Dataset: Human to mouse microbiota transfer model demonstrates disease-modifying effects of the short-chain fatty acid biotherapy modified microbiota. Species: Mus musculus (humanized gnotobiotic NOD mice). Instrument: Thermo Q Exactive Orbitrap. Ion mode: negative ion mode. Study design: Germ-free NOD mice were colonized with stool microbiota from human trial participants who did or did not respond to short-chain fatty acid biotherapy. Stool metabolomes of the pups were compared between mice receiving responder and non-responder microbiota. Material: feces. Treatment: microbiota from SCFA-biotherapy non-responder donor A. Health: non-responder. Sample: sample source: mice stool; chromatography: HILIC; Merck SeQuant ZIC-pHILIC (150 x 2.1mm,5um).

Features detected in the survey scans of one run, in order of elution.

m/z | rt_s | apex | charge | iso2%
293.133 | 281 | 2.4e6 | - | -
222.119 | 281 | 2.3e6 | - | -
232.642 | 281 | 2.2e6 | - | -
164.113 | 281 | 2.2e6 | - | -
162.023 | 281 | 2.2e6 | - | -
487.235 | 281 | 2.1e6 | - | -
353.197 | 281 | 2.1e6 | - | -
355.213 | 281 | 2.1e6 | - | -
365.196 | 281 | 2.0e6 | - | -
222.607 | 281 | 1.9e6 | - | -
422.266 | 281 | 1.9e6 | - | -
323.162 | 281 | 1.9e6 | - | -
434.257 | 281 | 1.8e6 | - | -
239.617 | 281 | 1.8e6 | - | -
224.645 | 281 | 1.8e6 | - | -
329.197 | 281 | 1.8e6 | - | -
275.131 | 281 | 1.7e6 | - | -
417.249 | 281 | 1.7e6 | - | -
120.012 | 281 | 1.7e6 | - | -
287.187 | 281 | 1.6e6 | - | -
199.116 | 281 | 1.6e6 | - | -
185.118 | 281 | 1.6e6 | - | -
401.254 | 281 | 1.6e6 | - | -
389.252 | 281 | 1.6e6 | - | -
480.241 | 281 | 1.5e6 | - | -
381.229 | 281 | 1.5e6 | - | -
418.190 | 281 | 1.5e6 | - | -
397.223 | 281 | 1.5e6 | - | -
127.076 | 281 | 1.4e6 | - | -
369.192 | 281 | 1.4e6 | - | -
348.156 | 281 | 1.4e6 | - | -
413.254 | 281 | 1.4e6 | - | -
223.615 | 281 | 1.4e6 | - | -
311.162 | 281 | 1.4e6 | - | -
241.145 | 281 | 1.4e6 | - | -
193.116 | 281 | 1.3e6 | - | -
277.174 | 281 | 1.1e6 | - | -
277.201 | 281 | 1.1e6 | - | -
225.113 | 282 | 2.6e6 | - | -
233.604 | 282 | 2.5e6 | - | -
411.204 | 282 | 2.4e6 | - | -
222.593 | 282 | 2.3e6 | - | -
483.233 | 282 | 2.3e6 | - | -
347.244 | 282 | 2.3e6 | - | -
150.097 | 282 | 2.3e6 | - | -
211.098 | 282 | 2.2e6 | - | -
317.197 | 282 | 2.0e6 | - | -
201.113 | 282 | 2.0e6 | - | -
197.118 | 282 | 1.9e6 | - | -
448.237 | 282 | 1.9e6 | - | -
330.203 | 282 | 1.8e6 | - | -
286.178 | 282 | 1.8e6 | - | -
400.180 | 282 | 1.8e6 | - | -
384.596 | 282 | 1.8e6 | - | -
177.103 | 282 | 1.7e6 | - | -
237.113 | 282 | 1.7e6 | - | -
244.606 | 282 | 1.7e6 | - | -
540.256 | 282 | 1.5e6 | - | -
206.078 | 282 | 1.5e6 | - | -
202.076 | 282 | 1.5e6 | - | -
214.121 | 282 | 1.4e6 | - | -
490.219 | 282 | 1.4e6 | - | -
455.174 | 282 | 1.4e6 | - | -
943.989 | 282 | 1.3e6 | - | -
207.086 | 282 | 1.2e6 | - | -
236.089 | 282 | 1.0e6 | - | -
323.659 | 283 | 2.7e6 | - | -
601.287 | 283 | 2.5e6 | - | -
470.231 | 283 | 2.4e6 | - | -
445.244 | 283 | 2.3e6 | - | -
197.092 | 283 | 2.1e6 | - | -
169.087 | 283 | 2.0e6 | - | -
191.100 | 283 | 1.9e6 | - | -
539.250 | 283 | 1.8e6 | - | -
203.100 | 283 | 1.8e6 | - | -
339.179 | 283 | 1.7e6 | - | -
355.176 | 283 | 1.5e6 | - | -
522.242 | 283 | 1.4e6 | - | -
267.134 | 283 | 1.1e6 | - | -
193.070 | 283 | 1.1e6 | - | -
205.098 | 283 | 1.1e6 | - | -
201.602 | 283 | 1.1e6 | - | -
276.638 | 284 | 2.2e6 | - | -
233.102 | 284 | 1.5e6 | - | -
533.260 | 285 | 8.2e5 | - | -
298.116 | 286 | 1.7e6 | - | -
225.161 | 286 | 1.2e6 | - | -
1105.541 | 286 | 9.2e5 | - | -
300.263 | 286 | 7.6e5 | - | -
583.285 | 288 | 9.3e5 | - | -
433.332 | 288 | 8.5e5 | - | -
297.097 | 288 | 6.6e5 | - | -
531.296 | 289 | 1.1e6 | - | -
392.289 | 289 | 8.9e5 | - | -
165.056 | 289 | 8.8e5 | - | -
487.307 | 289 | 6.7e5 | - | -
339.072 | 289 | 6.5e5 | - | -
166.054 | 289 | 5.5e5 | - | -
242.090 | 289 | 8.4e5 | - | -
123.902 | 289 | 5.4e5 | - | -
486.330 | 290 | 1.4e6 | - | -
100.985 | 290 | 8.1e5 | - | -
371.184 | 290 | 6.7e5 | - | -
112.985 | 291 | 9.0e5 | - | -
305.626 | 291 | 7.7e5 | - | -
436.283 | 291 | 5.5e5 | - | -
415.187 | 292 | 1.4e6 | - | -
459.375 | 292 | 1.4e6 | - | -
392.182 | 292 | 1.3e6 | - | -
326.172 | 292 | 1.2e6 | - | -
515.122 | 292 | 7.3e5 | - | -
277.072 | 292 | 7.3e5 | - | -
367.843 | 293 | 1.3e6 | - | -
480.312 | 293 | 1.2e6 | - | -
472.351 | 293 | 9.1e5 | - | -
341.160 | 293 | 8.6e5 | - | -
228.634 | 294 | 2.5e6 | - | -
347.244 | 294 | 2.3e6 | - | -
263.140 | 294 | 1.9e6 | - | -
340.212 | 294 | 1.4e6 | - | -
314.209 | 294 | 1.2e6 | - | -
319.212 | 294 | 9.4e5 | - | -
363.156 | 294 | 8.8e5 | - | -
512.269 | 294 | 7.6e5 | - | -
403.232 | 295 | 2.6e6 | - | -
325.141 | 295 | 2.3e6 | - | -
201.113 | 295 | 2.1e6 | - | -
379.212 | 295 | 2.1e6 | 1 | -
237.113 | 295 | 2.0e6 | - | -
265.145 | 295 | 1.8e6 | - | -
365.233 | 295 | 1.7e6 | - | -
241.145 | 295 | 1.7e6 | - | -
271.130 | 295 | 1.6e6 | - | -
313.165 | 295 | 1.6e6 | - | -
289.165 | 295 | 1.6e6 | - | -
399.199 | 295 | 1.6e6 | - | -
278.103 | 295 | 1.5e6 | - | -
324.158 | 295 | 1.5e6 | - | -
361.141 | 295 | 1.5e6 | - | -
128.084 | 295 | 1.5e6 | - | -
277.122 | 295 | 1.4e6 | - | -
284.114 | 295 | 1.4e6 | - | -
483.233 | 295 | 1.4e6 | - | -
193.071 | 295 | 1.4e6 | - | -
206.078 | 295 | 1.3e6 | - | -
332.117 | 295 | 1.3e6 | - | -
129.092 | 295 | 1.3e6 | - | -
175.098 | 295 | 1.2e6 | - | -
261.171 | 295 | 1.2e6 | - | -
279.088 | 295 | 1.2e6 | - | -
275.187 | 295 | 1.2e6 | - | -
439.199 | 295 | 1.1e6 | - | -
319.130 | 295 | 1.1e6 | - | -
387.152 | 295 | 1.1e6 | - | -
553.323 | 295 | 1.0e6 | - | -
351.181 | 295 | 9.8e5 | - | -
373.223 | 295 | 9.5e5 | - | -
268.083 | 295 | 9.5e5 | - | -
424.206 | 295 | 9.1e5 | - | -
178.092 | 295 | 8.9e5 | - | -
408.210 | 295 | 8.5e5 | - | -
481.317 | 295 | 8.4e5 | - | -
386.225 | 295 | 7.9e5 | - | -
237.078 | 295 | 7.4e5 | - | -
338.070 | 295 | 7.4e5 | - | -
348.158 | 295 | 7.3e5 | - | -
393.264 | 296 | 2.7e6 | - | -
215.618 | 296 | 2.4e6 | - | -
402.195 | 296 | 2.4e6 | - | -
315.181 | 296 | 2.4e6 | - | -
330.203 | 296 | 2.4e6 | - | -
390.166 | 296 | 2.3e6 | - | -
317.197 | 296 | 2.3e6 | - | -
409.259 | 296 | 2.3e6 | - | -
381.192 | 296 | 2.2e6 | - | -
115.076 | 296 | 2.2e6 | - | -
222.593 | 296 | 2.2e6 | - | -
540.256 | 296 | 2.2e6 | 1 | -
214.109 | 296 | 2.1e6 | - | -
244.606 | 296 | 2.0e6 | - | -
393.167 | 296 | 1.9e6 | - | -
539.251 | 296 | 1.9e6 | - | -
300.194 | 296 | 1.9e6 | - | -
169.087 | 296 | 1.9e6 | - | -
448.238 | 296 | 1.8e6 | - | -
211.098 | 296 | 1.8e6 | - | -
299.150 | 296 | 1.8e6 | - | -
266.127 | 296 | 1.8e6 | - | -
261.134 | 296 | 1.7e6 | - | -
257.176 | 296 | 1.7e6 | - | -
405.160 | 296 | 1.7e6 | - | -
276.638 | 296 | 1.7e6 | - | -
219.588 | 296 | 1.7e6 | - | -
489.270 | 296 | 1.6e6 | - | -
210.628 | 296 | 1.6e6 | - | -
253.108 | 296 | 1.6e6 | - | -
369.192 | 296 | 1.5e6 | - | -
287.186 | 296 | 1.5e6 | - | -
236.090 | 296 | 1.5e6 | - | -
269.139 | 296 | 1.5e6 | - | -
299.186 | 296 | 1.5e6 | - | -
157.087 | 296 | 1.4e6 | - | -
429.249 | 296 | 1.4e6 | - | -
240.090 | 296 | 1.4e6 | - | -
336.157 | 296 | 1.4e6 | - | -
357.214 | 296 | 1.4e6 | - | -
297.147 | 296 | 1.3e6 | - | -
245.139 | 296 | 1.3e6 | - | -
374.166 | 296 | 1.3e6 | - | -
356.183 | 296 | 1.3e6 | - | -
207.629 | 296 | 1.2e6 | - | -
271.192 | 296 | 1.2e6 | - | -
229.108 | 296 | 1.2e6 | - | -
336.108 | 296 | 1.2e6 | - | -
418.191 | 296 | 1.2e6 | - | -
114.056 | 296 | 1.2e6 | - | -
363.238 | 296 | 1.1e6 | - | -
208.591 | 296 | 1.1e6 | - | -
465.323 | 296 | 1.1e6 | - | -
341.118 | 296 | 1.1e6 | - | -
417.249 | 296 | 1.1e6 | - | -
120.012 | 296 | 1.0e6 | - | -
362.124 | 296 | 9.5e5 | - | -
209.118 | 296 | 9.3e5 | - | -
199.098 | 296 | 9.3e5 | - | -
425.189 | 296 | 9.2e5 | - | -
434.257 | 296 | 9.0e5 | - | -
315.127 | 296 | 8.7e5 | - | -
241.099 | 296 | 8.2e5 | - | -
360.109 | 296 | 8.0e5 | - | -
449.108 | 296 | 8.0e5 | - | -
321.098 | 296 | 7.7e5 | - | -
351.108 | 296 | 7.5e5 | - | -
304.084 | 296 | 6.8e5 | - | -
370.196 | 296 | 6.7e5 | - | -
179.100 | 296 | 6.5e5 | - | -
355.176 | 297 | 2.2e6 | - | -
289.112 | 297 | 1.7e6 | - | -
298.142 | 297 | 1.7e6 | - | -
170.095 | 297 | 1.7e6 | - | -
381.228 | 297 | 1.6e6 | - | -
202.076 | 297 | 1.5e6 | - | -
247.598 | 297 | 1.4e6 | - | -
389.192 | 297 | 1.3e6 | - | -
211.081 | 297 | 1.3e6 | - | -
379.249 | 297 | 1.3e6 | - | -
441.214 | 297 | 1.2e6 | - | -
482.287 | 297 | 1.2e6 | - | -
325.164 | 297 | 9.3e5 | - | -
215.084 | 297 | 9.3e5 | - | -
306.098 | 297 | 8.5e5 | - | -
259.119 | 297 | 7.1e5 | - | -
187.097 | 297 | 7.0e5 | - | -
127.076 | 297 | 6.4e5 | - | -
318.151 | 298 | 1.7e6 | - | -
262.113 | 298 | 1.3e6 | - | -
232.114 | 298 | 1.3e6 | - | -
185.106 | 298 | 1.2e6 | - | -
224.609 | 298 | 1.0e6 | - | -
318.067 | 298 | 1.0e6 | - | -
338.125 | 298 | 8.7e5 | - | -
350.173 | 298 | 6.5e5 | - | -
362.226 | 299 | 1.4e6 | - | -
413.208 | 299 | 6.4e5 | - | -
202.596 | 299 | 8.1e5 | - | -
314.125 | 299 | 7.9e5 | - | -
440.180 | 299 | 6.4e5 | - | -
377.290 | 300 | 5.0e5 | - | -
309.280 | 300 | 3.8e5 | - | -
371.219 | 301 | 1.7e6 | - | -
553.271 | 301 | 4.8e5 | - | -
515.291 | 303 | 9.9e5 | - | -
374.124 | 303 | 5.2e5 | - | -
121.029 | 303 | 4.5e5 | - | -
284.126 | 304 | 6.5e5 | - | -
504.340 | 305 | 6.6e5 | - | -
487.309 | 305 | 3.5e5 | - | -
243.088 | 305 | 3.3e5 | - | -
203.056 | 305 | 2.8e5 | - | -
459.375 | 306 | 1.0e6 | - | -
480.314 | 306 | 9.8e5 | - | -
556.325 | 306 | 5.4e5 | - | -
219.175 | 306 | 5.3e5 | - | -
124.040 | 306 | 3.6e5 | - | -
394.197 | 307 | 3.2e5 | - | -
293.102 | 307 | 2.9e5 | - | -
277.072 | 308 | 7.3e5 | - | -
271.119 | 308 | 6.2e5 | - | -
431.098 | 308 | 4.6e5 | - | -
419.186 | 308 | 4.4e5 | - | -
359.280 | 308 | 3.9e5 | - | -
359.184 | 308 | 3.8e5 | - | -
475.372 | 308 | 3.4e5 | - | -
515.122 | 309 | 1.2e6 | - | -
327.157 | 309 | 4.4e5 | - | -
283.061 | 309 | 6.9e5 | - | -
257.103 | 309 | 5.3e5 | - | -
151.040 | 309 | 3.6e5 | - | -
183.030 | 309 | 3.4e5 | - | -
450.141 | 309 | 3.2e5 | - | -
304.134 | 310 | 9.6e5 | - | -
345.168 | 310 | 4.9e5 | - | -
387.153 | 310 | 4.6e5 | - | -
316.085 | 310 | 3.3e5 | - | -
287.056 | 311 | 1.2e6 | - | -
350.124 | 311 | 9.2e5 | - | -
273.097 | 311 | 9.1e5 | - | -
338.070 | 311 | 8.8e5 | - | -
364.104 | 311 | 6.4e5 | - | -
276.088 | 311 | 6.3e5 | - | -
355.103 | 311 | 6.1e5 | - | -
392.136 | 311 | 5.8e5 | - | -
333.147 | 311 | 5.6e5 | - | -
640.159 | 311 | 5.5e5 | - | -
259.119 | 311 | 5.3e5 | - | -
281.102 | 311 | 5.0e5 | - | -
310.129 | 311 | 4.9e5 | - | -
321.062 | 311 | 4.9e5 | - | -
207.067 | 311 | 4.9e5 | - | -
297.132 | 311 | 4.7e5 | - | -
159.103 | 311 | 4.2e5 | - | -
262.110 | 311 | 4.2e5 | - | -
361.162 | 311 | 4.1e5 | - | -
350.144 | 311 | 4.0e5 | - | -
199.134 | 311 | 3.5e5 | - | -
396.177 | 311 | 3.2e5 | - | -
203.129 | 312 | 2.6e6 | - | -
347.136 | 312 | 2.6e6 | 1 | -
259.155 | 312 | 1.9e6 | - | -
347.077 | 312 | 1.3e6 | - | -
375.177 | 312 | 1.3e6 | - | -
267.087 | 312 | 9.2e5 | - | -
319.576 | 312 | 9.0e5 | - | -
291.087 | 312 | 7.2e5 | - | -
351.157 | 312 | 6.9e5 | - | -
359.125 | 312 | 6.9e5 | - | -
477.196 | 312 | 6.7e5 | - | -
205.108 | 312 | 6.0e5 | - | -
180.108 | 312 | 6.0e5 | - | -
376.104 | 312 | 5.8e5 | - | -
257.114 | 312 | 5.5e5 | - | -
201.077 | 312 | 5.5e5 | - | -
352.177 | 312 | 5.5e5 | - | -
240.124 | 312 | 5.4e5 | - | -
385.092 | 312 | 5.1e5 | - | -
403.232 | 312 | 4.9e5 | - | -
420.130 | 312 | 4.8e5 | - | -
293.115 | 312 | 4.6e5 | - | -
221.083 | 312 | 4.3e5 | - | -
227.139 | 312 | 4.0e5 | - | -
372.217 | 312 | 4.0e5 | - | -
554.139 | 312 | 3.9e5 | - | -
451.123 | 312 | 3.9e5 | - | -
251.113 | 312 | 3.7e5 | - | -
377.088 | 313 | 1.6e6 | 1 | -
227.093 | 313 | 9.7e5 | - | -
234.077 | 313 | 7.4e5 | - | -
209.046 | 313 | 6.6e5 | - | -
280.119 | 313 | 6.3e5 | - | -
241.108 | 313 | 6.1e5 | - | -
363.072 | 313 | 6.1e5 | - | -
410.262 | 313 | 5.7e5 | - | -
241.145 | 313 | 5.4e5 | - | -
235.081 | 313 | 5.0e5 | - | -
359.077 | 313 | 4.8e5 | - | -
481.317 | 313 | 4.6e5 | - | -
352.104 | 313 | 4.1e5 | - | -
385.186 | 313 | 4.0e5 | - | -
87.009 | 313 | 4.0e5 | - | -
254.103 | 314 | 2.5e6 | - | -
379.103 | 314 | 1.3e6 | - | -
307.083 | 314 | 1.3e6 | - | -
257.138 | 314 | 1.2e6 | - | -
304.069 | 314 | 1.1e6 | - | -
298.142 | 314 | 1.1e6 | - | -
348.108 | 314 | 9.5e5 | - | -
349.093 | 314 | 9.5e5 | - | -
327.103 | 314 | 8.5e5 | - | -
322.093 | 314 | 8.1e5 | - | -
217.108 | 314 | 8.0e5 | - | -
226.108 | 314 | 7.3e5 | - | -
321.098 | 314 | 6.9e5 | - | -
397.113 | 314 | 6.9e5 | - | -
282.098 | 314 | 6.8e5 | - | -
261.135 | 314 | 6.5e5 | - | -
339.108 | 314 | 6.2e5 | - | -
283.119 | 314 | 6.0e5 | - | -
309.146 | 314 | 6.0e5 | - | -
312.157 | 314 | 5.8e5 | - | -
416.134 | 314 | 5.2e5 | - | -
261.171 | 314 | 4.7e5 | - | -
434.145 | 314 | 4.6e5 | - | -
302.148 | 314 | 4.5e5 | - | -
158.095 | 314 | 4.4e5 | - | -
187.097 | 314 | 4.2e5 | - | -
377.218 | 314 | 4.1e5 | - | -
271.192 | 314 | 3.8e5 | - | -
124.040 | 314 | 3.7e5 | - | -
231.087 | 314 | 3.6e5 | - | -
223.109 | 314 | 3.6e5 | - | -
